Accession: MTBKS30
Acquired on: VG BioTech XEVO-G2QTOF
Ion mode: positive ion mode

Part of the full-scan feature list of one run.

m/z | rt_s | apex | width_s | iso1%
346.046 | 63 | 6.2e2 | 12 | -
205.951 | 65 | 6.8e2 | 4 | -
277.973 | 66 | 1.9e3 | 6 | -
321.964 | 66 | 7.2e2 | 9 | -
308.091 | 67 | 2.8e4 | 11 | 11
233.059 | 67 | 9.6e2 | 4 | -
162.021 | 67 | 6.9e2 | 8 | -
179.048 | 68 | 2.2e3 | 11 | -
205.948 | 68 | 4.7e2 | 5 | -
228.123 | 69 | 1.7e3 | 7 | 13
95.013 | 69 | 6.2e2 | 4 | -
72.081 | 71 | 5.1e2 | 4 | -
118.086 | 72 | 1.7e3 | 7 | -
202.951 | 74 | 6.0e2 | 13 | -
130.086 | 74 | 4.8e2 | 3 | -
186.111 | 75 | 9.7e2 | 3 | -
128.107 | 77 | 8.9e3 | 4 | 8
70.065 | 77 | 8.8e2 | 5 | -
142.086 | 78 | 1.3e3 | 5 | -
244.081 | 80 | 3.0e3 | 7 | -
523.183 | 80 | 9.7e2 | 5 | -
300.044 | 80 | 7.0e2 | 7 | -
262.092 | 80 | 2.0e3 | 6 | -
150.058 | 80 | 1.7e3 | 5 | -
300.049 | 80 | 1.1e3 | 6 | -
82.028 | 80 | 8.4e2 | 6 | -
133.031 | 80 | 5.4e2 | 7 | -
100.040 | 80 | 4.8e2 | 6 | -
226.071 | 80 | 4.7e2 | 5 | -
179.048 | 83 | 5.1e3 | 6 | -
233.059 | 83 | 1.5e3 | 6 | -
308.091 | 84 | 5.6e4 | 9 | 14
162.021 | 84 | 1.1e3 | 8 | 10
264.108 | 86 | 3.0e3 | 7 | 9
246.097 | 86 | 2.9e3 | 7 | 14
302.064 | 86 | 2.9e3 | 8 | -
84.044 | 86 | 1.7e3 | 7 | 5
347.141 | 86 | 7.3e2 | 8 | -
571.187 | 86 | 4.8e2 | 9 | -
111.006 | 90 | 1.0e3 | 6 | -
147.029 | 90 | 8.2e2 | 9 | -
437.973 | 90 | 7.3e2 | 7 | -
335.943 | 90 | 5.3e2 | 8 | -
129.018 | 90 | 4.1e3 | 7 | -
139.002 | 90 | 2.6e3 | 8 | 6
393.983 | 90 | 9.9e2 | 7 | -
230.989 | 90 | 7.2e2 | 10 | 16
175.025 | 90 | 6.2e2 | 6 | -
438.981 | 90 | 4.4e2 | 7 | -
157.013 | 92 | 1.0e3 | 11 | -
130.049 | 97 | 8.1e2 | 6 | 6
141.958 | 99 | 6.7e2 | 9 | -
202.951 | 102 | 4.6e2 | 5 | -
139.005 | 103 | 4.4e2 | 4 | -
373.237 | 103 | 4.2e2 | 4 | -
142.122 | 105 | 7.0e4 | 8 | 9
381.205 | 105 | 8.5e2 | 4 | -
319.214 | 105 | 1.3e3 | 5 | 13
228.123 | 106 | 4.4e3 | 4 | 9
101.023 | 106 | 1.5e3 | 4 | 5
182.081 | 107 | 2.0e3 | 4 | 13
165.054 | 107 | 1.2e3 | 6 | -
136.076 | 107 | 5.3e2 | 3 | -
307.082 | 108 | 3.4e3 | 5 | -
308.089 | 108 | 1.2e3 | 9 | -
121.064 | 109 | 1.5e3 | 4 | 7
86.096 | 109 | 1.6e3 | 3 | -
138.091 | 109 | 5.0e2 | 3 | -
307.586 | 110 | 6.1e2 | 7 | -
86.060 | 111 | 5.8e2 | 5 | -
268.104 | 111 | 3.4e3 | 5 | 16
132.102 | 113 | 8.5e3 | 7 | 9
216.122 | 114 | 4.2e2 | 5 | -
137.044 | 114 | 4.4e2 | 4 | -
152.056 | 115 | 1.6e3 | 3 | 11
198.148 | 116 | 5.0e2 | 4 | -
308.086 | 117 | 7.4e2 | 1 | -
308.089 | 117 | 5.3e2 | 7 | -
200.128 | 120 | 2.4e4 | 4 | 11
163.039 | 120 | 7.0e3 | 4 | 7
355.102 | 120 | 3.5e3 | 5 | 18
140.106 | 120 | 1.9e3 | 4 | 6
411.068 | 120 | 1.4e3 | 5 | 17
313.093 | 120 | 7.9e2 | 4 | -
356.103 | 120 | 6.6e2 | 6 | -
337.093 | 120 | 5.7e2 | 5 | -
605.234 | 123 | 7.7e2 | 4 | -
163.088 | 123 | 7.2e2 | 4 | -
353.087 | 123 | 4.2e2 | 5 | 36
163.083 | 123 | 7.4e2 | 5 | -
151.075 | 123 | 2.0e3 | 3 | 15
193.071 | 123 | 1.1e3 | 5 | 9
168.100 | 123 | 9.0e2 | 3 | -
305.064 | 123 | 8.0e2 | 3 | -
303.083 | 125 | 7.4e2 | 4 | -
239.175 | 125 | 6.5e2 | 3 | -
538.128 | 126 | 2.3e3 | 3 | -
308.197 | 126 | 6.9e2 | 3 | -
184.133 | 127 | 1.8e3 | 3 | 14
342.141 | 127 | 6.5e2 | 3 | -
